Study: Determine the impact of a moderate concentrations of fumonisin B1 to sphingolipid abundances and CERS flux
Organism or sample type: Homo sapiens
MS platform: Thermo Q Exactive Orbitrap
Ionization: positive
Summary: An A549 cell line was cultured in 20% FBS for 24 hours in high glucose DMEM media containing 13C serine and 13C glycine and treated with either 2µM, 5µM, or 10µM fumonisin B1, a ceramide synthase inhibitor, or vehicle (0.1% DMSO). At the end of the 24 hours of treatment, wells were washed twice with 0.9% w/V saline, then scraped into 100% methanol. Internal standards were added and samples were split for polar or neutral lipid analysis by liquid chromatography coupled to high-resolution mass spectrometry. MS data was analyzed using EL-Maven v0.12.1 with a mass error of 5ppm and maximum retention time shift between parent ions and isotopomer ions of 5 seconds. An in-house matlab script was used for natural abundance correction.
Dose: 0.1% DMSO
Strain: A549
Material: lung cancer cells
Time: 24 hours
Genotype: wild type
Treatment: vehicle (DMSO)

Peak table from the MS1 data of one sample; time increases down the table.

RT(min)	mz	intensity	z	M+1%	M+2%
12.18	1550.195	1.2e6	1	36	-
12.18	1542.148	1.1e6	1	97	-
12.19	859.602	1.3e6	-	-	-
12.19	757.558	1.1e6	-	-	-
12.19	1610.210	8.3e5	1	96	58
12.19	1512.953	5.6e5	1	74	-
12.20	821.625	1.8e6	1	30	-
12.20	1553.225	1.6e6	1	95	45
12.20	801.647	1.4e6	1	41	-
12.20	1513.141	1.1e6	-	-	-
12.20	806.606	9.8e5	-	-	-
12.20	1511.179	9.2e5	1	60	38
12.20	1615.242	8.9e5	1	87	51
12.20	1494.183	8.2e5	-	-	-
12.20	1590.230	7.9e5	-	-	-
12.20	1524.179	6.7e5	1	71	-
12.20	1558.258	6.6e5	1	94	-
12.20	678.544	6.2e5	-	-	-
12.20	1022.817	6.1e5	-	-	-
12.20	874.632	4.1e5	-	-	-
12.20	377.398	4.1e5	-	-	-
12.20	1516.209	4.0e5	1	131	-
12.21	1591.240	1.5e6	1	59	29
12.21	1539.209	1.0e6	1	104	-
12.21	1586.207	9.9e5	1	127	43
12.21	1530.187	9.5e5	-	-	-
12.21	816.551	7.6e5	-	-	-
12.21	754.536	7.2e5	1	50	-
12.21	1523.220	6.5e5	1	127	-
12.21	771.637	3.4e5	-	-	-
12.22	1608.273	4.9e5	-	-	-
12.22	1581.203	4.8e5	-	-	-
12.22	1453.083	4.7e5	-	-	-
12.22	1470.130	4.0e5	-	-	-
12.23	809.653	2.0e6	1	56	81
12.23	1481.170	1.9e6	1	85	38
12.23	1531.189	1.7e6	1	88	-
12.23	1488.135	1.4e6	1	111	-
12.23	822.755	1.3e6	1	64	-
12.23	1556.199	1.1e6	1	73	-
